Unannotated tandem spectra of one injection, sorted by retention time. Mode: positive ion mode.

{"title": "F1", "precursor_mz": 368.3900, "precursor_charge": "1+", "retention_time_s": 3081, "peak_list": [[125.170, 7], [139.115, 6], [212.261, 8], [213.234, 8], [214.219, 6], [226.159, 6], [228.268, 6], [242.238, 8], [255.260, 14], [256.263, 11], [269.275, 20], [270.277, 19], [298.250, 9], [310.305, 11], [311.361, 13], [312.311, 24], [324.396, 100], [325.382, 8], [340.363, 9], [350.334, 89]]}

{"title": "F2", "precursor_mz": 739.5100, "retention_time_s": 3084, "peak_list": [[184.051, 8], [211.094, 4], [285.291, 3], [303.274, 4], [365.432, 6], [401.406, 4], [419.329, 4], [457.378, 3], [475.355, 11], [597.525, 2], [598.601, 38], [603.678, 13], [641.609, 4], [680.656, 22], [681.667, 22], [683.667, 2], [720.887, 5], [722.316, 100]]}

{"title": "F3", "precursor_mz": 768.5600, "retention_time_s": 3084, "peak_list": [[184.055, 100], [185.071, 3], [306.292, 3], [310.367, 3], [332.214, 3], [341.340, 3], [361.288, 13], [364.362, 10], [377.284, 3], [378.379, 3], [379.393, 7], [390.419, 5], [391.376, 4], [405.303, 32], [408.335, 3], [432.411, 3], [463.426, 2], [485.445, 2], [488.553, 13], [500.417, 4], [501.496, 2], [503.464, 19], [528.445, 9], [555.634, 3], [626.507, 13], [627.627, 64], [656.702, 2], [679.699, 13], [680.729, 6], [681.563, 31], [709.396, 22], [710.653, 5], [732.804, 3], [749.689, 5], [750.656, 48], [751.653, 6]]}

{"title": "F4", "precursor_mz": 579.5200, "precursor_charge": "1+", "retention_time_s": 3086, "peak_list": [[121.113, 7], [123.070, 10], [124.130, 5], [135.088, 13], [136.114, 7], [137.101, 9], [138.130, 5], [149.086, 10], [150.113, 6], [151.133, 15], [152.175, 5], [163.129, 8], [165.151, 9], [166.200, 5], [219.210, 8], [221.244, 7], [238.278, 15], [239.264, 52], [240.235, 41], [247.289, 23], [248.251, 20], [265.280, 94], [266.276, 100], [267.265, 18], [268.296, 9], [321.311, 33], [322.334, 47], [323.328, 6], [342.352, 29], [503.918, 5], [504.613, 33], [505.617, 8], [522.671, 7], [523.548, 7], [560.619, 13], [561.659, 14]]}

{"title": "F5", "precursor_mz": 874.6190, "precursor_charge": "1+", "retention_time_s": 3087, "peak_list": [[194.992, 57], [196.111, 100], [276.193, 4], [294.355, 7], [575.768, 3], [581.641, 24], [599.634, 3], [603.802, 4], [604.846, 5], [605.742, 15], [608.621, 3], [614.686, 4], [616.662, 5], [645.863, 3], [662.717, 3], [679.642, 17], [680.596, 25], [689.770, 81], [703.559, 3], [722.741, 3], [731.759, 3], [756.683, 5], [757.632, 43], [761.044, 3], [761.839, 11], [762.777, 8], [785.793, 3], [814.737, 6], [816.806, 7], [827.909, 6], [838.714, 3], [839.591, 7], [842.911, 5], [856.860, 32], [857.675, 9], [859.266, 3]]}

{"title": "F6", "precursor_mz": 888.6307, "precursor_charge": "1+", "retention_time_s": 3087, "peak_list": [[210.136, 94], [211.158, 40], [287.152, 10], [313.005, 3], [603.732, 100], [604.816, 4], [605.650, 3], [628.788, 7], [629.739, 9], [633.588, 4], [661.718, 3], [679.681, 6], [680.674, 8], [704.894, 4], [734.388, 4], [757.784, 11], [758.791, 29], [759.758, 4], [773.777, 3], [776.991, 10], [777.935, 6], [796.821, 3], [801.899, 3], [813.820, 4], [816.319, 7], [827.958, 3], [829.724, 9], [830.960, 4], [831.860, 5], [836.736, 3], [843.825, 3], [854.152, 6], [857.924, 17], [871.094, 16], [871.874, 34], [872.784, 7]]}

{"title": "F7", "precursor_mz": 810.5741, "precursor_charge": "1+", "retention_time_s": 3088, "peak_list": [[184.027, 39], [207.941, 18], [346.347, 5], [465.544, 4], [472.433, 3], [528.260, 4], [537.390, 3], [539.491, 4], [577.563, 6], [603.740, 18], [621.661, 3], [622.654, 6], [623.615, 10], [624.787, 3], [625.616, 100], [643.637, 3], [650.824, 3], [651.663, 12], [652.716, 8], [668.601, 4], [669.698, 28], [670.665, 3], [679.590, 3], [680.671, 3], [681.711, 3], [698.922, 4], [711.674, 2], [712.677, 9], [723.678, 26], [736.755, 3], [751.786, 5], [752.835, 4], [764.660, 5], [774.757, 5], [792.812, 25], [793.710, 14]]}

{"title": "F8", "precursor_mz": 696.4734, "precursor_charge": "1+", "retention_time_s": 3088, "peak_list": [[419.295, 6], [475.502, 9], [477.531, 4], [495.399, 5], [524.625, 4], [542.579, 5], [580.790, 6], [584.525, 5], [585.547, 56], [594.845, 6], [599.752, 12], [607.487, 4], [609.698, 5], [620.907, 5], [621.701, 9], [623.502, 22], [624.785, 5], [625.799, 5], [634.591, 5], [637.720, 8], [638.785, 6], [639.683, 23], [640.517, 25], [641.470, 84], [649.538, 17], [650.607, 4], [651.688, 9], [652.709, 4], [653.897, 5], [660.760, 4], [661.785, 9], [662.786, 4], [667.878, 4], [678.761, 32], [679.712, 100], [680.584, 89]]}

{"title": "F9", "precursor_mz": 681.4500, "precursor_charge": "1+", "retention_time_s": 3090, "peak_list": [[475.258, 7], [493.250, 3], [494.252, 10], [495.256, 16], [496.270, 6], [497.270, 7], [549.308, 9], [550.315, 38], [551.317, 84], [552.328, 3], [553.332, 6], [605.369, 3], [606.377, 19], [607.380, 100], [625.360, 7], [663.443, 37]]}

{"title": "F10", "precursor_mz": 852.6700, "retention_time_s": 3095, "peak_list": [[227.229, 66], [255.262, 38], [283.281, 100], [284.087, 3], [359.313, 2], [415.319, 3], [834.740, 5], [835.738, 5]]}

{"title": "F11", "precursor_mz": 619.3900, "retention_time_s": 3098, "peak_list": [[357.161, 2], [451.202, 14], [507.265, 100], [563.327, 22], [619.390, 3]]}

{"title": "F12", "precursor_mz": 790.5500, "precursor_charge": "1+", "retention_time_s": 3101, "peak_list": [[184.062, 5], [603.664, 13], [604.712, 22], [605.635, 100], [606.519, 2]]}

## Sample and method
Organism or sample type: Homo sapiens
MS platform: LTQ Orbitrap Velos
Sample: treatment: mock infection; method: lipidomics LC-MS/MS positive mode, HSS T3 column, LTQ Orbitrap Velos; time: 0 h; material: primary human airway epithelial cells
Dataset: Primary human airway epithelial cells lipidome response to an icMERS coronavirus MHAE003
